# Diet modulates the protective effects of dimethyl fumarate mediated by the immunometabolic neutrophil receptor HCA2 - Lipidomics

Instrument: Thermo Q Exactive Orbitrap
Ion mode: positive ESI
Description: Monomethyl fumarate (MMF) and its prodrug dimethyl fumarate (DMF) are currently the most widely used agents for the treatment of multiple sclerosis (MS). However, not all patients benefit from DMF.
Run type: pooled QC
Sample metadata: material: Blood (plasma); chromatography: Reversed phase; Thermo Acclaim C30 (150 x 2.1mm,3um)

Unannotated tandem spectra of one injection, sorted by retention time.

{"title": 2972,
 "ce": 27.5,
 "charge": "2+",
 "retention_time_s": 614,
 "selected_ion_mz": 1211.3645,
 "mz": [217.6399,233.6576,313.8557,328.7513,392.8021,450.8012,615.9747,623.5041,624.5088,649.5247,747.4995,773.5211,806.5755,832.5841,1219.4746,2051.7163],
 "i": [0.104,0.107,0.137,0.148,0.118,0.119,0.168,1.000,0.213,0.592,0.454,0.330,0.543,0.199,0.188,0.209]}

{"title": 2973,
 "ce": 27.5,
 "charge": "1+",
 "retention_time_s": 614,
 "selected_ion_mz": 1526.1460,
 "mz": [109.4457,113.8493,184.0738,283.4577,313.0246,327.3711,411.8065,569.9500,774.1403,822.3677,1375.6981],
 "i": [0.037,0.038,1.000,0.048,0.044,0.040,0.042,0.050,0.050,0.055,0.062]}

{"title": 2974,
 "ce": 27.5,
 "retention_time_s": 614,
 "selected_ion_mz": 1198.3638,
 "mz": [86.0968,91.9491,108.9777,146.9822,440.1610,601.5184,623.5042,624.5051,634.3361,747.4913,806.5616],
 "i": [0.446,0.173,0.077,0.793,0.079,0.133,1.000,0.145,0.092,0.286,0.205]}

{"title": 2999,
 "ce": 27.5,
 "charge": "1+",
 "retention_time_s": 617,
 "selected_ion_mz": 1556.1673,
 "mz": [124.9998,184.0740],
 "i": [0.033,1.000]}

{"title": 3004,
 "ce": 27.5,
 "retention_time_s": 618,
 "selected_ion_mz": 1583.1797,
 "mz": [146.9816,148.0598,184.0739,185.0768,266.9065,442.2347,623.5045,624.5034,1375.9628],
 "i": [0.044,0.032,1.000,0.050,0.034,0.033,0.074,0.043,0.053]}

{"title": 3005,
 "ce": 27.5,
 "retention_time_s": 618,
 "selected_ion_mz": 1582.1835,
 "mz": [146.9824,184.0740,205.2883,237.2734,333.4446,452.8405,518.9535,555.8788,623.5062,806.5640,939.7055,962.3792,1284.6545],
 "i": [0.042,1.000,0.035,0.032,0.031,0.032,0.039,0.039,0.046,0.043,0.045,0.039,0.044]}

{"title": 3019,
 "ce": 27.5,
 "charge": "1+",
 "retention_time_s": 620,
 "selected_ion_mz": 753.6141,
 "mz": [86.0967,184.0740,570.5240,694.5175],
 "i": [0.066,1.000,0.110,0.034]}

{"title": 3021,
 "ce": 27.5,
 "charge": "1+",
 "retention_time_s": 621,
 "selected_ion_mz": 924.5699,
 "mz": [86.0967,91.9484,91.9549,146.9824,513.2388,651.5390,673.5190,797.5121,856.5876],
 "i": [0.265,0.050,0.045,0.373,0.035,0.106,1.000,0.327,0.114]}

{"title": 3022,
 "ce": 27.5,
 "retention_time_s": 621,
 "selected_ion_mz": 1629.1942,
 "mz": [146.9823,184.0740,185.0773,611.5100,623.5037,649.5236,651.5448,673.5191,674.5256,797.5126,798.5206,806.5728,856.5815],
 "i": [0.154,1.000,0.050,0.042,0.075,0.034,0.036,0.208,0.084,0.091,0.050,0.034,0.040]}

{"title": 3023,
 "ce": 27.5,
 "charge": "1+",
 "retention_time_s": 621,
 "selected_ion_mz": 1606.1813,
 "mz": [146.9819,184.0740,673.5206],
 "i": [0.035,1.000,0.033]}

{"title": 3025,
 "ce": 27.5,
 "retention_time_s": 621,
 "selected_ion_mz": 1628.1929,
 "mz": [146.9819,184.0741,198.0892,611.5037,623.5032,673.5201,735.5019,794.5815,797.5101,856.5925,1266.7317],
 "i": [0.113,1.000,0.030,0.048,0.046,0.250,0.065,0.043,0.121,0.038,0.034]}

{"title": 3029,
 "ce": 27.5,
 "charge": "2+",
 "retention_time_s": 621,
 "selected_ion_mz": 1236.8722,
 "mz": [198.0894,213.5177,288.8839,474.5609,623.5016,649.5171,673.5198,674.5265,747.4966,773.5208,797.5061,806.5732,832.5928,856.5769,857.5967,1166.7454,1216.9342,2410.3113],
 "i": [0.110,0.069,0.076,0.088,0.561,0.480,1.000,0.232,0.168,0.200,0.415,0.257,0.298,0.412,0.127,0.120,0.112,0.148]}

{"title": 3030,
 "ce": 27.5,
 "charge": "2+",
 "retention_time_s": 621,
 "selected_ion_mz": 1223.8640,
 "mz": [368.1440,551.5046,573.4887,623.5033,624.5079,651.5409,673.5191,674.5234,697.4849,736.9954,747.4927,756.5508,797.5117,798.5179,806.5683,856.5880,857.5922,1444.0394],
 "i": [0.039,0.099,0.178,0.417,0.114,0.079,1.000,0.334,0.158,0.049,0.163,0.276,0.542,0.157,0.169,0.443,0.171,0.056]}

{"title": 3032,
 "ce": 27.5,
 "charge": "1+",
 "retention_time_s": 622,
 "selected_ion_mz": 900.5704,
 "mz": [66.0823,68.9968,77.9653,77.9861,86.0968,91.9486,116.8570,129.9274,130.0132,146.9827,443.8099,627.5355,649.4255,649.5207,773.5070,832.5807],
 "i": [0.069,0.064,0.075,0.064,0.390,0.202,0.080,0.067,0.080,0.615,0.077,0.173,0.108,1.000,0.317,0.157]}

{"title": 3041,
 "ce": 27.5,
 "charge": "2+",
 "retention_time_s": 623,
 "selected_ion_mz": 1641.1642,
 "mz": [573.4914,601.5267,623.5033,624.5053,651.5376,673.5192,674.5219,697.4824,747.4976,748.5026,756.5575,797.5106,798.5159,806.5732,807.5750,832.5911,856.5831,857.5900],
 "i": [0.064,0.048,0.580,0.268,0.091,1.000,0.517,0.050,0.272,0.111,0.078,0.571,0.363,0.362,0.218,0.047,0.483,0.383]}

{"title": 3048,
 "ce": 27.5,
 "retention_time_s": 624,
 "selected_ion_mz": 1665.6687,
 "mz": [141.1961,146.9816,184.0737,198.0894,260.0064,260.2709,302.4088,442.2948,451.5558,603.1880,623.5032,645.4855,649.5171,651.5321,673.5215,674.5300,797.5151,856.5930],
 "i": [0.065,0.319,0.091,0.076,0.097,0.085,0.093,0.097,0.084,0.104,0.294,0.094,0.222,0.154,1.000,0.255,0.364,0.197]}

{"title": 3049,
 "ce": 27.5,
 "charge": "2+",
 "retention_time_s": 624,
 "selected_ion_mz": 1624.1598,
 "mz": [264.4911,508.0099,652.8583,673.5243,674.5331,681.8776,731.5021,797.5170,806.5706,856.5912,857.5982,1150.4114,1490.2875,1601.1116,1654.7690],
 "i": [0.285,0.346,0.305,1.000,0.601,0.284,0.569,0.758,0.333,0.657,0.350,0.370,0.348,0.439,0.386]}

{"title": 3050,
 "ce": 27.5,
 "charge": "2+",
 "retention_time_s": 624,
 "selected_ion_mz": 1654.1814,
 "mz": [244.4892,386.6283,447.8083,599.5085,623.5018,649.5216,673.5187,674.5238,675.5250,782.5664,797.5114,798.5107,806.5692,856.5867,857.5912,2169.1504,3270.1499],
 "i": [0.078,0.089,0.098,0.134,0.162,0.117,1.000,0.380,0.144,0.177,0.573,0.159,0.167,0.580,0.304,0.136,0.166]}

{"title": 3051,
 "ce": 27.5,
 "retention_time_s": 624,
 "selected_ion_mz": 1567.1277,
 "mz": [125.0003,146.9821,184.0740,185.0772,551.5053,573.4883,623.5078,624.4988,649.5203,650.5244,756.5474,1066.3405,1412.8632],
 "i": [0.045,0.203,1.000,0.085,0.039,0.069,0.038,0.041,0.098,0.059,0.050,0.039,0.044]}

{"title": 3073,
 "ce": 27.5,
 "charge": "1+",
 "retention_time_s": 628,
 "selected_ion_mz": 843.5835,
 "mz": [91.9483,91.9551,127.8971,146.9825,184.0737,274.7332,284.1557,577.5037,660.5399],
 "i": [1.000,0.831,0.275,0.311,0.263,0.266,0.229,0.309,0.292]}

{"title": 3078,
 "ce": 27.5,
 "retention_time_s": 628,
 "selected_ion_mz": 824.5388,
 "mz": [66.8808,71.0857,86.0969,89.1111,91.9479,91.9544,146.9823,184.0740,185.0781,186.0787,551.5066,573.4860,671.9397,697.4821,756.5558],
 "i": [0.033,0.042,0.311,0.034,0.103,0.155,0.865,1.000,0.149,0.057,0.250,0.417,0.044,0.311,0.232]}

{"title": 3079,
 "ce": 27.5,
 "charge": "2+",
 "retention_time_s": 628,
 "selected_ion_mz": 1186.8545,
 "mz": [551.5045,573.4897,577.5228,599.5037,600.5057,673.5179,674.5250,697.4818,723.5021,724.5005,756.5525,757.5553,782.5668,783.5815,797.5135,798.5204,856.5818,857.5907],
 "i": [0.259,0.452,0.274,0.630,0.164,1.000,0.291,0.384,0.378,0.162,0.682,0.141,0.516,0.205,0.521,0.141,0.440,0.167]}

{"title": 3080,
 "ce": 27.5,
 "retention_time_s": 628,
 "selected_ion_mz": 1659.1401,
 "mz": [121.3910,146.9820,150.9320,155.9967,183.3183,184.0736,199.1556,550.3242,599.5022,649.5214,673.5212,674.5245,713.2360,782.5804,797.5157,843.2368,884.9675,1378.6823],
 "i": [0.202,1.000,0.226,0.221,0.257,0.568,0.267,0.410,0.494,0.470,0.999,0.740,0.405,0.391,0.466,0.389,0.420,0.478]}

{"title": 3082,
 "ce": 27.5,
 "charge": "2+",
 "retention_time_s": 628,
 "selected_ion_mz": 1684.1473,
 "mz": [411.9036,596.8548,599.5042,620.2976,673.5208,674.5252,675.5223,723.5029,782.5719,797.5143,798.5215,856.5829,857.5911,1592.6497],
 "i": [0.132,0.164,0.437,0.167,1.000,0.406,0.208,0.356,0.541,0.570,0.214,0.939,0.233,0.195]}

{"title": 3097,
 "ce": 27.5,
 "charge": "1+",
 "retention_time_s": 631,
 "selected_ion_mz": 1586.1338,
 "mz": [124.9998,146.9818,184.0740,599.5078,760.5915],
 "i": [0.038,0.044,1.000,0.046,0.043]}

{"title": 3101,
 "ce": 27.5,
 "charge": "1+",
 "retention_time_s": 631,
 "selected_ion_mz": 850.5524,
 "mz": [69.0701,86.0967,91.9499,146.9823,184.0737,222.0143,577.5195,599.5029,708.1270,723.4941,782.5698],
 "i": [0.037,0.326,0.192,1.000,0.080,0.037,0.222,0.689,0.036,0.280,0.230]}

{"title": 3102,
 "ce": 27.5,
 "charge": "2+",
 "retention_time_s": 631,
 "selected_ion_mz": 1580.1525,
 "mz": [577.5204,578.5252,599.5021,600.5070,673.5201,674.5232,723.4966,724.5035,760.5917,782.5701,783.5722,797.5101,798.5072,856.5832,857.5958,895.5512,1316.4240,1734.9434],
 "i": [0.254,0.079,0.698,0.249,0.422,0.169,0.688,0.231,0.098,1.000,0.338,0.258,0.049,0.298,0.079,0.045,0.046,0.044]}

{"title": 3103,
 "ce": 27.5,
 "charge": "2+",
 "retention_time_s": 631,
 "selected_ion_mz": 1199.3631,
 "mz": [184.0737,198.0894,209.5640,577.5227,578.5250,599.5038,600.5029,673.5169,674.5234,723.4973,724.5009,782.5704,783.5787,797.5051,798.5206,856.5892,857.6004,1657.9331],
 "i": [0.048,0.094,0.053,0.367,0.130,1.000,0.282,0.825,0.326,0.765,0.139,0.846,0.249,0.445,0.167,0.343,0.204,0.084]}

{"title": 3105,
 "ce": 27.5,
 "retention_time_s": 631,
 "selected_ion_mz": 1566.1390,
 "mz": [121.0491,141.5625,146.9821,184.0740,187.6096,198.0905,214.1251,577.5223,599.5056,623.5045,723.4952,782.5676,792.3253,856.4861,983.3382],
 "i": [0.101,0.103,0.894,1.000,0.099,0.173,0.109,0.259,0.764,0.437,0.456,0.541,0.158,0.152,0.169]}

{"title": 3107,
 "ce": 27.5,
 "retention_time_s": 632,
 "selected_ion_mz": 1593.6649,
 "mz": [146.9823,184.0740,599.5048,649.5196,650.5214,723.5029,782.5682],
 "i": [0.083,1.000,0.051,0.039,0.045,0.035,0.048]}

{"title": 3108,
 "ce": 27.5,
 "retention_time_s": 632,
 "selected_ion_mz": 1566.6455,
 "mz": [146.9820,184.0739,198.0895,301.3444,335.2897,387.3479,573.4871,577.5220,599.5001,600.5134,623.4994,648.8063,673.5269,697.4801,723.5043,782.5699,806.5861,1012.2712],
 "i": [0.709,1.000,0.143,0.106,0.093,0.107,0.141,0.275,0.712,0.165,0.466,0.130,0.192,0.201,0.360,0.338,0.135,0.141]}

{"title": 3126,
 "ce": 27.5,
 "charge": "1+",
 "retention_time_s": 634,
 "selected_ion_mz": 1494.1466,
 "mz": [184.0740],
 "i": [1.000]}

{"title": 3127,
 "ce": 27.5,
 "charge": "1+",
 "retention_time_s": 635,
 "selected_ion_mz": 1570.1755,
 "mz": [146.9823,184.0739],
 "i": [0.049,1.000]}

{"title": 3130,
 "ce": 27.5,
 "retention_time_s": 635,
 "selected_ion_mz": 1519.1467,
 "mz": [124.9998,146.9820,184.0739],
 "i": [0.035,0.033,1.000]}

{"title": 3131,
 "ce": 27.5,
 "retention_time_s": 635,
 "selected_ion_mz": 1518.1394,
 "mz": [125.0002,146.9824,184.0739,198.0894,573.4844,599.5016,600.5049],
 "i": [0.036,0.113,1.000,0.033,0.032,0.041,0.036]}

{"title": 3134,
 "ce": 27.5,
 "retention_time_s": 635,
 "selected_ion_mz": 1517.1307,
 "mz": [146.9821,184.0738,198.0896,209.4827,551.5032,573.4839,577.5269,599.4995,600.5124,697.4850,723.4949,724.4957,756.5500,757.5563,782.5710,783.5688,868.5417,933.1553],
 "i": [1.000,0.962,0.161,0.103,0.107,0.219,0.124,0.427,0.178,0.173,0.211,0.155,0.171,0.165,0.159,0.250,0.137,0.106]}

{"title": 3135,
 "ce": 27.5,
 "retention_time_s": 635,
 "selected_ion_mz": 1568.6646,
 "mz": [124.9997,146.9823,184.0739,198.0893,467.2551,577.5253,599.5017,600.5065,603.5367,604.1409,625.5173,649.5203,723.4960,724.4969,749.5123,782.5701,783.5805,808.5890],
 "i": [0.056,0.611,1.000,0.094,0.076,0.141,0.489,0.097,0.126,0.041,0.408,0.052,0.294,0.080,0.197,0.293,0.072,0.205]}

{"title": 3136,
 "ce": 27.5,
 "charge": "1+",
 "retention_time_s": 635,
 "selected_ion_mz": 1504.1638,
 "mz": [125.0004,184.0740,744.5925],
 "i": [0.038,1.000,0.035]}

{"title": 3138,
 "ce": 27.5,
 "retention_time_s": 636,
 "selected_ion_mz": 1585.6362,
 "mz": [124.9999,144.5637,146.9819,152.4719,184.0740,185.0777,198.0917,279.3984,381.4081,381.5858,438.0547,599.5053,674.4918,723.4955,782.5681,783.5793,1337.5258],
 "i": [0.032,0.030,0.118,0.032,1.000,0.054,0.035,0.041,0.048,0.043,0.058,0.101,0.056,0.108,0.082,0.068,0.062]}

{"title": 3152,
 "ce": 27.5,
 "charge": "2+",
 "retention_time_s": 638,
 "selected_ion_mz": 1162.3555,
 "mz": [198.0897,467.2520,577.5209,578.5245,599.5035,600.5068,723.4959,724.4993,782.5703,783.5742],
 "i": [0.042,0.054,0.343,0.098,1.000,0.241,0.799,0.193,0.985,0.272]}

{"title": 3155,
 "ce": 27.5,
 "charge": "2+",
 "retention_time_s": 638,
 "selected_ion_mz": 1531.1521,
 "mz": [478.3339,504.3462,505.3538,577.5202,578.5224,599.5039,600.5069,723.4965,724.5003,760.5881,761.5912,782.5693,783.5729,784.5754,1151.8705,1152.3630,1520.1729,1521.1803],
 "i": [0.081,0.216,0.060,0.207,0.084,0.652,0.234,0.588,0.277,0.467,0.154,1.000,0.445,0.047,0.069,0.048,0.057,0.074]}

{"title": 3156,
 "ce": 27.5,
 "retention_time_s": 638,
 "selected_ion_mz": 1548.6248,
 "mz": [184.0740,185.0775],
 "i": [1.000,0.110]}

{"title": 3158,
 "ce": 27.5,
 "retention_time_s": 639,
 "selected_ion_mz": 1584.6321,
 "mz": [124.9995,140.3915,146.9821,171.7444,181.3842,184.0740,185.0774,377.1830,378.3327,400.1089,474.9734,502.0328,599.5051,723.4977,782.5696,787.5667,860.0754,995.7311],
 "i": [0.061,0.039,0.103,0.053,0.045,1.000,0.084,0.049,0.053,0.052,0.050,0.065,0.108,0.074,0.111,0.062,0.069,0.068]}

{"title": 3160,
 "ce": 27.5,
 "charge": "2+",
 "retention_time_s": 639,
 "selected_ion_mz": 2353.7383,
 "mz": [577.5204,599.5031,600.5057,625.5204,723.4948,724.5027,782.5679,783.5756,784.5610,798.5207,808.5883,809.5862,1543.1455,1589.1469,1821.7230,2038.6987,2143.3203,4268.1050],
 "i": [0.138,0.577,0.149,0.136,0.513,0.147,1.000,0.522,0.107,0.108,0.171,0.123,0.126,0.108,0.124,0.106,0.113,0.119]}

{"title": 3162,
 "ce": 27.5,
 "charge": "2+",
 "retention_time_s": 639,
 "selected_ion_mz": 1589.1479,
 "mz": [221.1748,244.1408,549.1747,599.5041,600.5103,723.4986,782.5726,1639.6511,1738.2573,1762.7969,2156.5012],
 "i": [0.182,0.207,0.263,0.811,0.331,0.681,1.000,0.327,0.339,0.391,0.384]}

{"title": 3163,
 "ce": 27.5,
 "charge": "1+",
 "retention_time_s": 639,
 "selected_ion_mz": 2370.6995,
 "mz": [184.0735,200.5235,227.8701,286.8723,332.7298,354.8847,488.0831,577.5231,599.5049,600.5092,700.1725,723.4987,724.4952,782.5674,783.5771],
 "i": [0.260,0.104,0.089,0.096,0.121,0.095,0.107,0.352,0.732,0.142,0.117,0.799,0.267,1.000,0.205]}

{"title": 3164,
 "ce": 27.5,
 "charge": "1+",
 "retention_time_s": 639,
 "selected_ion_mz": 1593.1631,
 "mz": [146.9821,168.5463,184.0738,254.5559,280.4887,400.1486,450.8574,508.1160,599.5068,650.5212,738.5104,782.5733,992.9654,1127.7649],
 "i": [0.694,0.146,1.000,0.161,0.194,0.201,0.227,0.283,0.528,0.354,0.267,0.422,0.238,0.285]}

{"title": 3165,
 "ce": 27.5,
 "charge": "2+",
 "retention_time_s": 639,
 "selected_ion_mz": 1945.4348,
 "mz": [283.3560,508.2386,529.2823,599.5044,600.5012,643.4932,723.4962,760.5970,782.5660,783.5740,784.5634,1803.9000,3205.6768],
 "i": [0.137,0.202,0.189,0.356,0.293,0.213,0.274,0.267,1.000,0.431,0.211,0.264,0.234]}

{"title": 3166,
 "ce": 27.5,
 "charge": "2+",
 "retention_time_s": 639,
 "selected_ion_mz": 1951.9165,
 "mz": [279.1237,308.6620,377.2534,427.5092,481.4025,482.4465,577.5226,599.4990,600.5081,625.5201,723.4954,724.4963,760.5873,782.5707,783.5852,810.5958,839.1339,1599.0745],
 "i": [0.071,0.065,0.081,0.075,0.077,0.098,0.107,0.521,0.228,0.115,0.675,0.265,0.135,1.000,0.355,0.107,0.096,0.144]}

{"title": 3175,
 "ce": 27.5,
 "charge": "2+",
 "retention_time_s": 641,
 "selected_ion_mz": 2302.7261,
 "mz": [577.5216,599.5029,600.5057,723.4960,724.5002,774.6035,782.5698,783.5731,1542.1549,1543.1476],
 "i": [0.113,0.438,0.082,0.499,0.086,0.039,1.000,0.197,0.107,0.056]}

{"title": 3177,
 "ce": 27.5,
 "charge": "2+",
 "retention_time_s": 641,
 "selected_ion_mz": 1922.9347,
 "mz": [577.5209,578.5242,599.5032,600.5072,723.4955,724.4995,782.5697,783.5727,1542.1479,1543.1714],
 "i": [0.151,0.048,0.574,0.144,0.568,0.164,1.000,0.314,0.059,0.051]}

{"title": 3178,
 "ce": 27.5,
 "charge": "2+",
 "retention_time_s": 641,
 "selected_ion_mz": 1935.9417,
 "mz": [577.5212,578.5216,599.5031,600.5052,603.5346,625.5179,626.5201,723.4959,724.4997,749.5112,750.5162,782.5697,783.5724,784.5803,808.5850,809.5856,1542.1506,1543.1646],
 "i": [0.165,0.049,0.549,0.146,0.034,0.152,0.043,0.531,0.151,0.124,0.038,1.000,0.287,0.042,0.245,0.075,0.060,0.041]}

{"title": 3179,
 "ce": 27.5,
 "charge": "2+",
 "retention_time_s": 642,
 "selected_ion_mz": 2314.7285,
 "mz": [577.5197,599.5028,600.5064,625.5188,723.4958,724.4987,749.5133,774.6113,782.4231,782.5698,783.5732,784.5745,808.5858,809.5867,1542.1531,1543.1489,1568.1617],
 "i": [0.123,0.456,0.099,0.093,0.455,0.134,0.089,0.043,0.033,1.000,0.282,0.031,0.194,0.061,0.110,0.043,0.042]}

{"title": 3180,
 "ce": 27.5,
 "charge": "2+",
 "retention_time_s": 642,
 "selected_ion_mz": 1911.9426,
 "mz": [577.5242,578.5330,599.5018,600.5078,723.4971,724.4995,760.5895,761.5939,774.6099,782.5686,783.5715,784.5748,1520.1705,1521.1581,1542.1541,1615.4913,2395.9485,3012.5918],
 "i": [0.133,0.050,0.547,0.149,0.537,0.201,0.341,0.132,0.063,1.000,0.324,0.048,0.071,0.057,0.112,0.041,0.046,0.055]}

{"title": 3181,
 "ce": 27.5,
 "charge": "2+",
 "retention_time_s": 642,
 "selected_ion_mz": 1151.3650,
 "mz": [175.3966,184.0739,207.5741,303.1405,324.2987,599.5032,600.5112,630.5978,723.4952,760.5947,782.5746,783.5770,1014.4744,1053.1862,1103.5083,1425.8971,1532.4341,1833.6458],
 "i": [0.049,1.000,0.060,0.067,0.062,0.240,0.098,0.085,0.197,0.197,0.348,0.130,0.106,0.091,0.088,0.100,0.087,0.104]}

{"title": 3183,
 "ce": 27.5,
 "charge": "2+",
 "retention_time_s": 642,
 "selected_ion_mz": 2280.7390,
 "mz": [368.1233,503.4198,723.4941,760.5883,761.5910,907.5259,1176.0809,1520.1556,2950.9031,4152.1714,4472.9653],
 "i": [0.067,0.091,0.092,1.000,0.299,0.091,0.090,0.337,0.116,0.146,0.123]}

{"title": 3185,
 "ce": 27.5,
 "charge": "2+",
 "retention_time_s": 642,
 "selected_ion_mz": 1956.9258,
 "mz": [555.6680,577.5203,578.5228,599.5027,600.5045,723.4951,724.4965,774.5987,782.4240,782.5697,783.5724,784.5827,1542.1335,1543.1449,2467.4224],
 "i": [0.034,0.178,0.053,0.577,0.137,0.547,0.138,0.043,0.037,1.000,0.286,0.051,0.085,0.061,0.036]}

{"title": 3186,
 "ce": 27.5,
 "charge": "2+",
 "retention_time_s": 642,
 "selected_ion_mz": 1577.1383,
 "mz": [577.5235,578.5231,599.5054,600.5050,601.7903,723.4985,724.4972,782.5688,782.7033,783.5712,784.5768,1110.2329,1171.5278,1844.9180],
 "i": [0.134,0.057,0.560,0.230,0.044,0.528,0.255,1.000,0.071,0.440,0.083,0.055,0.049,0.061]}

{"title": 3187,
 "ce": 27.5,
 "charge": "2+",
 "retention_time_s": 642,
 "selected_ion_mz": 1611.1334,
 "mz": [303.5059,306.3352,504.3566,577.5244,599.5026,600.5067,723.4969,724.4975,726.5044,782.5701,783.5738,784.5630,1240.1228,1543.1566,1561.6805,2100.3337],
 "i": [0.037,0.035,0.047,0.142,0.569,0.237,0.475,0.264,0.054,1.000,0.565,0.062,0.055,0.121,0.065,0.059]}

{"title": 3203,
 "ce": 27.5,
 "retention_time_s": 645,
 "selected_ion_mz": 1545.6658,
 "mz": [146.9822,184.0740,599.5046,600.5096],
 "i": [0.064,1.000,0.038,0.046]}

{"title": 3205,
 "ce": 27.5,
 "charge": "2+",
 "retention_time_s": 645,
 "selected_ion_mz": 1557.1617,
 "mz": [504.3517,577.5223,599.5017,600.5063,625.5176,649.5228,723.4967,724.4990,760.5858,761.5828,782.4406,782.5705,783.5772,784.5737,808.5862,832.5904,1473.6721,1594.0632],
 "i": [0.194,0.262,0.756,0.473,0.174,0.280,0.623,0.456,0.193,0.167,0.153,1.000,0.569,0.157,0.149,0.174,0.144,0.151]}

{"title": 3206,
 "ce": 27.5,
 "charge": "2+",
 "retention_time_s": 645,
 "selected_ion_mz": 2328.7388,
 "mz": [577.5225,599.5012,600.5070,625.5221,649.5212,723.4943,724.5013,749.5101,782.5712,783.5781,784.5848,808.5911,832.5801,1944.0864,3069.7771,3256.7109,4163.5522,4338.2212],
 "i": [0.107,0.472,0.121,0.135,0.088,0.433,0.133,0.112,1.000,0.263,0.056,0.181,0.091,0.057,0.062,0.060,0.059,0.061]}

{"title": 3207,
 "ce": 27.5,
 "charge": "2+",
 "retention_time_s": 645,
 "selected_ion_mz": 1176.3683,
 "mz": [184.0738,577.5236,578.5286,599.5024,600.5085,625.5202,626.5216,723.4960,724.5002,749.5151,782.5682,783.5784,784.5908,808.5880,809.5883,1365.3689,1715.7118,2100.7241],
 "i": [0.478,0.283,0.294,1.000,0.501,0.632,0.279,0.729,0.482,0.383,0.915,0.629,0.152,0.388,0.386,0.170,0.146,0.163]}

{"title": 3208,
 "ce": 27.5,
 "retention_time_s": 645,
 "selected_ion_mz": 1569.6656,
 "mz": [146.9823,184.0740,198.0901,599.5035,600.5060,625.5179,626.5202,723.4976,782.5706,783.5709],
 "i": [0.126,1.000,0.033,0.072,0.042,0.049,0.040,0.035,0.032,0.030]}

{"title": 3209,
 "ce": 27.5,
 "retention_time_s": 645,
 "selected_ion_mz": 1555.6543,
 "mz": [146.9821,184.0739,185.0773,198.0883,234.2436,250.7024,266.4954,396.0186,410.0139,444.1793,536.3457,577.5204,599.5046,625.5208,723.5046,750.5219,782.5695,808.6015],
 "i": [0.292,1.000,0.094,0.067,0.046,0.050,0.046,0.048,0.054,0.058,0.053,0.102,0.323,0.059,0.194,0.059,0.177,0.073]}

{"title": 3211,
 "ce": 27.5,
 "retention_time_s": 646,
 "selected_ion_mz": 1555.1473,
 "mz": [121.3408,141.0277,146.9817,184.0741,185.0769,198.0885,318.0100,599.4995,723.5065,730.6660,885.6344],
 "i": [0.039,0.033,0.126,1.000,0.050,0.055,0.054,0.127,0.098,0.061,0.079]}

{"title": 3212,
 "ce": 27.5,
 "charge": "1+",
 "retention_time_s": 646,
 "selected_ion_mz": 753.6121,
 "mz": [91.9489,184.0740],
 "i": [0.039,1.000]}

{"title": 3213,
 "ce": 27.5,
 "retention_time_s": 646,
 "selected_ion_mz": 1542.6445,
 "mz": [146.9823,184.0738,198.0905,467.2576,577.5203,599.5032,600.5046,723.2300,723.4954,724.4872,782.5695],
 "i": [0.827,0.253,0.084,0.046,0.331,1.000,0.052,0.032,0.606,0.038,0.604]}

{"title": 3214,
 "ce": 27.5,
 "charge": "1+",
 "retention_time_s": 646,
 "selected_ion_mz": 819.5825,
 "mz": [91.9479,91.9543,135.0765,184.0737,232.0066,266.3315,473.4727],
 "i": [0.530,0.812,0.220,1.000,0.210,0.235,0.184]}

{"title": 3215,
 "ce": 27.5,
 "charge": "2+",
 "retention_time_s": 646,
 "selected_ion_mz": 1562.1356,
 "mz": [230.1972,399.8961,414.1474,485.1975,508.1373,518.0770,710.9601,748.9590,760.5907,1127.5800,1211.3975],
 "i": [0.306,0.389,0.353,0.465,0.536,0.415,0.499,0.477,1.000,0.524,0.466]}

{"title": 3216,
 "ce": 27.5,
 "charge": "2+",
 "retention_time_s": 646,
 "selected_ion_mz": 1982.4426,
 "mz": [359.5516,599.5086,649.5215,704.7188,723.5049,773.5063,782.5685,1278.1289,1361.8378,1380.7324,1969.5331],
 "i": [0.294,0.841,0.597,0.443,0.950,0.370,1.000,0.397,0.410,0.424,0.414]}

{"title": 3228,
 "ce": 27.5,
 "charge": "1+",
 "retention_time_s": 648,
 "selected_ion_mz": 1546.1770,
 "mz": [125.0001,184.0740],
 "i": [0.032,1.000]}

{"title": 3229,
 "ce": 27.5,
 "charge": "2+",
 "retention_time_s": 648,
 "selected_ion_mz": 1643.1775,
 "mz": [341.3075,627.5370,628.5393,649.5190,650.5224,773.5120,774.5150,832.5854,833.5889],
 "i": [0.039,0.078,0.037,1.000,0.468,0.559,0.292,0.603,0.357]}

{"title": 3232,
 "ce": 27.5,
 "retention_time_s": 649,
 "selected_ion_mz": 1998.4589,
 "mz": [146.9824,184.0740,198.0895,577.5222,599.5027,600.5089,625.5177,627.5381,649.5182,650.5209,723.5013,724.5006,773.5115,774.5105,782.5696,783.5773,832.5866,833.5940],
 "i": [0.456,0.225,0.135,0.124,0.343,0.112,0.069,0.066,1.000,0.395,0.229,0.102,0.387,0.176,0.297,0.123,0.334,0.169]}
